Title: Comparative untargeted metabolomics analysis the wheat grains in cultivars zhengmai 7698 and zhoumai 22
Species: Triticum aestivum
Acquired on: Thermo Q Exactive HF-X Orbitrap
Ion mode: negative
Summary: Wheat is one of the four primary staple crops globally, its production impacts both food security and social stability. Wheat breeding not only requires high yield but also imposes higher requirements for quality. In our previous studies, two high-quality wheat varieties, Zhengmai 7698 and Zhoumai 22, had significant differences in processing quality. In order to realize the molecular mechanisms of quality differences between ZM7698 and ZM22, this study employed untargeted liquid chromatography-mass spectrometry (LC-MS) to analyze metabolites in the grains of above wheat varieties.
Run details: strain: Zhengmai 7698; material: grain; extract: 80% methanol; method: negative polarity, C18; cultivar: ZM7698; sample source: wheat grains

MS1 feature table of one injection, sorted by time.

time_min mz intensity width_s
0.51 181.0712 2.6e6 4
0.51 181.0501 1.8e6 2
0.52 258.9162 7.2e6 1
0.52 207.0507 7.1e6 5
0.52 231.9316 5.5e6 1
0.52 141.0184 3.2e6 7
0.52 125.0234 3.0e6 12
0.52 240.9109 2.7e6 1
0.52 188.9327 2.7e6 1
0.52 336.8589 2.4e6 1
0.52 308.8641 2.3e6 1
0.52 218.9821 1.9e6 3
0.52 131.0340 1.8e6 8
0.52 163.0604 1.7e6 5
0.52 466.8167 1.6e6 1
0.52 103.9191 1.6e6 1
0.52 362.8744 1.6e6 2
0.52 316.9481 1.1e6 3
0.52 333.8950 1.1e6 2
0.52 324.8815 1.1e6 2
0.52 299.9192 1.1e6 1
0.52 187.9414 1.0e6 1
0.52 123.9454 1.0e6 1
0.52 161.9475 1.0e6 2
0.52 151.0392 2.5e6 10
0.52 322.8872 2.0e6 2
0.52 118.9652 1.5e6 4
0.52 138.8592 1.5e6 5
0.52 134.0463 1.4e6 11
0.52 226.9658 1.4e6 3
0.52 307.8563 1.1e6 1
0.53 221.9466 5.5e6 4
0.53 110.9747 4.4e6 3
0.53 152.9777 4.0e6 3
0.53 150.9820 2.7e6 2
0.53 146.9967 2.3e6 2
0.53 192.9929 1.9e6 2
0.53 130.9432 1.8e6 2
0.53 114.9330 1.3e6 2
0.53 291.8839 1.2e6 3
0.53 115.9196 7.1e6 2
0.53 434.8722 4.0e6 2
0.53 117.9276 3.0e6 4
0.53 246.8864 1.8e6 2
0.53 173.9257 1.4e6 2
0.53 154.9734 1.2e6 3
0.53 206.9724 5.1e6 32
0.53 256.9552 2.9e6 17
0.53 508.8765 2.0e6 2
0.54 372.9017 8.1e6 2
0.54 440.8892 4.4e6 2
0.54 178.9484 4.3e6 3
0.54 378.9187 3.9e6 2
0.54 288.9367 3.8e6 2
0.54 502.8598 2.4e6 2
0.54 248.9605 2.1e6 3
0.54 228.9599 2.0e6 3
0.54 308.9071 1.8e6 2
0.54 570.8473 1.6e6 2
0.54 230.9558 1.7e6 7
0.56 137.0234 6.0e6 12
0.56 122.0237 1.3e6 27
0.57 207.9308 6.1e6 5
0.57 239.9030 1.7e6 6
0.58 162.8384 4.2e6 4
0.59 198.9360 5.9e6 35
0.63 141.0184 2.2e6 5
0.66 162.8384 4.8e6 5
0.70 160.8413 5.4e6 10
0.70 162.8384 5.1e6 17
0.72 137.0234 5.0e6 9
0.72 146.9377 2.9e6 17
0.72 141.0184 1.7e6 6
0.84 141.0184 1.6e6 3
0.85 114.9505 1.2e6 36
0.88 116.9275 5.9e6 24
0.88 137.0234 4.3e6 25
0.91 160.8413 4.9e6 2
0.97 162.8384 4.8e6 5
0.99 144.9909 1.2e6 33
1.02 146.9377 2.8e6 5
1.02 122.0318 1.6e6 44
1.07 160.8413 6.1e6 9
1.07 146.9377 2.7e6 3
1.09 170.8701 4.8e6 2
1.09 126.8800 4.3e6 2
1.09 172.8672 3.1e6 2
1.09 128.8771 2.7e6 2
1.09 170.8325 1.6e6 3
1.09 219.8452 1.5e6 2
1.09 215.8682 1.5e6 3
1.09 255.8222 1.3e6 2
1.09 257.8193 1.3e6 2
1.09 265.8511 1.2e6 2
1.09 221.8423 1.0e6 2
1.10 114.9874 3.2e6 2
1.10 165.8365 2.1e6 2
1.10 294.9538 1.7e6 4
1.10 294.8797 1.4e6 6
1.11 158.9707 2.7e6 8
1.11 275.9060 2.2e6 7
1.11 164.9341 1.1e6 6
1.11 156.9985 1.0e6 7
1.12 158.9854 2.3e6 6
1.12 158.9399 1.7e6 6
1.12 272.9766 1.7e6 5
1.12 120.9537 1.6e6 7
1.12 272.9455 1.5e6 5
1.12 408.9339 1.5e6 6
1.12 203.0043 1.2e6 7
1.12 158.9666 1.2e6 6
1.13 341.9474 2.1e6 5
1.13 458.9041 1.1e6 5
1.14 114.9874 7.2e6 6
1.14 472.9246 4.1e6 4
1.14 454.9269 4.0e6 5
1.14 418.8906 2.3e6 5
1.14 508.8719 1.8e6 5
1.14 426.9322 1.7e6 5
1.14 424.8837 1.7e6 4
1.14 278.9149 1.5e6 5
1.14 360.9410 1.4e6 4
1.14 289.9491 1.4e6 6
1.14 411.8587 1.3e6 4
1.14 266.9247 1.3e6 5
1.14 146.9224 1.1e6 7
1.14 532.8727 1.1e6 4
1.14 303.9120 1.1e6 5
1.14 390.9162 1.1e6 5
1.15 420.8896 7.4e6 4
1.15 322.9414 6.9e6 5
1.15 502.9181 6.7e6 4
1.15 422.8871 6.5e6 4
1.15 501.9212 5.7e6 4
1.15 131.9834 4.6e6 7
1.15 309.9042 4.5e6 5
1.15 192.9283 4.4e6 7
1.15 276.9538 3.9e6 5
1.15 423.8855 3.9e6 4
1.15 474.9222 3.1e6 4
1.15 279.9120 2.8e6 5
1.15 535.8689 2.5e6 4
1.15 376.9107 2.3e6 4
1.15 534.8698 2.3e6 4
1.15 473.9259 2.2e6 4
1.15 536.8678 2.2e6 4
1.15 507.8736 2.0e6 4
1.15 461.8667 1.9e6 4
1.15 294.9459 1.8e6 5
1.15 540.9140 1.7e6 4
1.15 263.9176 1.6e6 5
1.15 358.9445 1.5e6 5
1.15 310.9015 1.4e6 5
1.15 357.8896 1.4e6 5
1.15 537.8668 1.3e6 4
1.15 270.9798 1.3e6 6
1.15 426.9185 1.3e6 4
1.15 389.8867 1.2e6 6
1.15 248.9571 1.2e6 5
1.15 456.8360 1.2e6 4
1.15 588.9040 1.1e6 4
1.15 506.8739 1.1e6 4
1.15 322.8869 1.1e6 5
1.15 216.9688 1.0e6 5
1.15 614.9002 1.0e6 4
1.15 341.8572 1.0e6 5
1.16 340.9463 7.1e6 5
1.16 304.9083 5.3e6 6
1.16 516.8972 5.1e6 4
1.16 470.9038 2.6e6 5
1.16 437.8652 2.5e6 4
1.16 194.9237 1.6e6 6
1.16 436.8671 1.4e6 4
1.16 509.8710 1.1e6 5
1.16 586.9062 1.1e6 3
1.16 462.8667 1.1e6 4
1.16 278.9074 1.1e6 6
1.17 297.8782 5.4e6 5
1.17 149.9359 3.0e6 6
1.17 299.8753 2.4e6 6
1.17 323.8846 2.1e6 5
1.17 342.9433 1.9e6 6
1.17 375.8948 1.5e6 5
1.18 228.9635 1.8e6 8
1.18 373.0590 1.7e6 2
1.18 158.9427 1.3e6 5
1.18 158.9640 1.3e6 5
1.18 486.8788 1.3e6 2
1.18 261.9142 1.1e6 7
1.19 206.9723 7.7e6 3
1.19 356.9217 4.5e6 3
1.19 180.9727 4.3e6 4
1.19 424.9080 4.2e6 2
1.19 259.0786 4.0e6 3
1.19 146.9602 3.4e6 7
1.19 227.9663 1.7e6 8
1.19 372.8976 1.4e6 2
1.19 152.9777 1.2e6 2
1.19 510.8690 1.1e6 5
1.20 310.9275 6.0e6 2
1.20 478.8505 2.7e6 2
1.20 258.9174 2.7e6 2
1.20 360.8516 1.7e6 2
1.20 277.8879 1.5e6 2
1.20 222.0368 1.3e6 2
1.20 525.8434 1.3e6 3
1.20 399.0463 1.2e6 2
1.21 494.8245 6.5e6 2
1.21 578.7862 6.3e6 2
1.21 662.7477 5.8e6 3
1.21 445.8109 4.2e6 3
1.21 746.7095 4.0e6 2
1.21 664.7458 3.6e6 3
1.21 361.8496 3.3e6 2
1.21 426.8400 2.8e6 3
1.21 496.8226 2.5e6 3
1.21 832.6698 2.5e6 2
1.21 562.8118 2.4e6 2
1.21 646.7739 2.2e6 2
1.21 342.8788 2.1e6 3
1.21 444.8129 1.8e6 2
1.21 145.0972 1.5e6 4
1.21 442.8127 1.4e6 2
1.21 510.8015 1.3e6 3
1.21 594.7634 1.3e6 2
1.21 414.8581 1.3e6 2
1.21 428.8386 1.0e6 3
1.22 830.6709 3.4e6 2
1.22 914.6331 2.3e6 2
1.22 684.7425 2.3e6 3
1.22 768.7038 2.1e6 3
1.22 852.6650 2.1e6 2
1.22 600.7806 2.0e6 3
1.22 348.8960 1.8e6 3
1.22 516.8186 1.7e6 3
1.22 432.8572 1.6e6 3
1.22 620.7512 1.3e6 2
1.22 854.6638 1.1e6 2
1.22 770.7022 1.0e6 2
1.23 1054.5332 7.2e6 2
1.23 1052.5349 6.2e6 2
1.23 952.6001 5.8e6 3
1.23 888.6100 5.8e6 2
1.23 804.6486 5.6e6 2
1.23 720.6870 5.3e6 2
1.23 954.5991 4.9e6 2
1.23 636.7250 4.6e6 2
1.23 759.6701 4.4e6 2
1.23 1138.4934 4.4e6 2
1.23 552.7634 4.4e6 2
1.23 843.6311 4.2e6 2
1.23 972.5713 4.0e6 2
1.23 927.5923 4.0e6 2
1.23 1136.4956 3.8e6 2
1.23 1036.5617 3.7e6 2
1.23 1222.4563 3.5e6 2
1.23 1038.5597 3.4e6 2
1.23 835.6446 3.2e6 2
1.23 1056.5324 3.1e6 2
1.23 468.8014 3.0e6 3
1.23 196.9464 2.8e6 4
1.23 758.6710 2.6e6 2
1.23 1220.4561 2.5e6 2
1.23 384.8395 2.4e6 3
1.23 1120.5232 2.3e6 2
1.23 1122.5208 2.3e6 2
1.23 1140.4921 2.1e6 2
1.23 788.6770 1.8e6 2
1.23 704.7138 1.4e6 2
1.23 300.8781 1.4e6 3
1.23 584.9436 1.3e6 2
1.23 192.0175 1.3e6 3
1.24 257.0658 5.4e6 3
1.24 638.9994 3.8e6 2
1.24 424.9889 3.5e6 2
1.24 508.9501 2.8e6 2
1.24 722.9606 2.6e6 2
1.24 341.0275 1.7e6 2
1.24 238.0235 1.4e6 3
1.25 454.7768 7.8e6 2
1.25 118.9296 7.3e6 2
1.25 622.6997 6.4e6 2
1.25 708.6594 6.3e6 2
1.25 372.8126 6.1e6 2
1.25 624.6974 5.9e6 2
1.25 540.7359 5.8e6 2
1.25 555.0375 5.7e6 3
1.25 706.6613 5.6e6 2
1.25 288.8511 5.4e6 2
1.25 456.7743 5.2e6 2
1.25 792.6210 4.3e6 2
1.25 790.6226 4.3e6 2
1.25 876.5820 3.4e6 2
1.25 874.5833 3.0e6 2
1.25 522.7644 2.0e6 4
1.26 108.9005 7.4e6 2
1.26 343.1138 6.1e6 2
1.26 120.9267 5.1e6 2
1.26 438.8029 2.2e6 2
1.26 606.7256 2.0e6 3
1.26 249.0342 1.4e6 3
1.26 450.9184 1.1e6 2
1.27 301.0558 6.0e6 2
1.27 342.7259 3.5e6 2
1.27 247.0370 3.4e6 2
1.27 536.9776 2.2e6 2
1.27 534.9802 2.0e6 2
1.27 547.0953 1.2e6 2
1.28 258.7644 7.7e6 3
1.28 330.6999 7.6e6 3
1.28 354.8415 6.6e6 3
1.28 112.8948 6.3e6 4
1.28 278.9115 5.9e6 3
1.28 336.6916 5.6e6 2
1.28 189.0043 5.6e6 4
1.28 428.7740 5.6e6 3
1.28 598.8839 5.2e6 2
1.28 256.7672 5.1e6 3
1.28 352.8442 4.8e6 3
1.28 260.7616 4.7e6 3
1.28 674.8139 4.4e6 2
1.28 502.7071 3.7e6 2
1.28 676.8111 3.6e6 2
1.28 356.8388 3.4e6 3
1.28 621.0282 3.3e6 3
1.28 426.7765 3.3e6 3
1.28 430.7711 3.3e6 3
1.28 182.8338 3.1e6 3
1.28 504.7043 2.9e6 2
1.28 408.6266 2.9e6 2
1.28 406.6295 2.8e6 2
1.28 319.8487 2.8e6 3
1.28 316.7230 2.7e6 2
1.28 318.7201 2.6e6 2
1.28 482.5597 2.6e6 1
1.28 623.0258 2.5e6 3
1.28 393.7813 2.5e6 2
1.28 406.9921 2.4e6 4
1.28 391.7842 2.4e6 2
1.28 696.9589 2.3e6 3
1.28 672.8174 2.1e6 2
1.28 314.7261 2.0e6 2
1.28 396.6943 1.9e6 2
1.28 467.7140 1.8e6 2
1.28 414.8443 1.6e6 2
1.28 395.7787 1.6e6 2
1.28 694.9616 1.6e6 1
1.28 338.6888 1.6e6 2
1.28 191.0014 1.6e6 3
1.28 335.0641 1.4e6 6
1.28 186.8283 1.3e6 2
1.28 262.7589 1.3e6 2
1.28 490.7744 1.3e6 2
1.28 194.0665 1.3e6 4
1.28 530.9429 1.1e6 2
1.28 432.7690 1.0e6 2
1.28 584.9076 1.0e6 2
1.29 600.8814 7.5e6 2
1.29 167.0222 6.3e6 3
1.29 455.0126 6.2e6 4
1.29 243.9186 6.1e6 3
1.29 602.8789 4.5e6 2
1.29 184.8310 3.3e6 3
1.29 586.9515 3.2e6 3
1.29 317.8514 3.1e6 3
1.29 245.9161 3.1e6 3
1.29 169.9854 2.7e6 4
1.29 320.7645 2.7e6 2
1.29 266.9792 2.6e6 3
1.29 287.9813 2.6e6 4
1.29 318.7674 2.5e6 2
1.29 394.6975 2.4e6 2
1.29 169.0193 2.3e6 2
1.29 869.0658 1.9e6 2
1.29 662.8817 1.8e6 2
1.29 586.0358 1.7e6 2
1.29 244.8347 1.5e6 2
1.29 392.7005 1.5e6 2
1.29 246.8319 1.2e6 2
1.29 227.9446 1.2e6 3
1.29 659.9678 1.2e6 2
1.29 660.8843 1.2e6 2
1.29 322.7621 1.2e6 2
1.29 867.0679 1.1e6 2
1.29 379.8517 1.1e6 2
1.29 793.1354 1.1e6 2
1.29 435.0444 1.1e6 3
1.29 710.0151 1.1e6 2
1.29 510.9739 1.0e6 2
1.29 205.9624 7.8e6 3
1.29 134.8936 6.9e6 2
1.29 513.0186 6.2e6 4
1.29 172.8986 4.5e6 4
1.29 124.0063 4.3e6 4
1.29 158.8459 3.5e6 2
1.29 207.9596 2.9e6 3
1.29 153.8677 2.7e6 2
1.29 132.8668 2.6e6 2
1.29 588.9486 2.5e6 3
1.29 136.8907 2.3e6 2
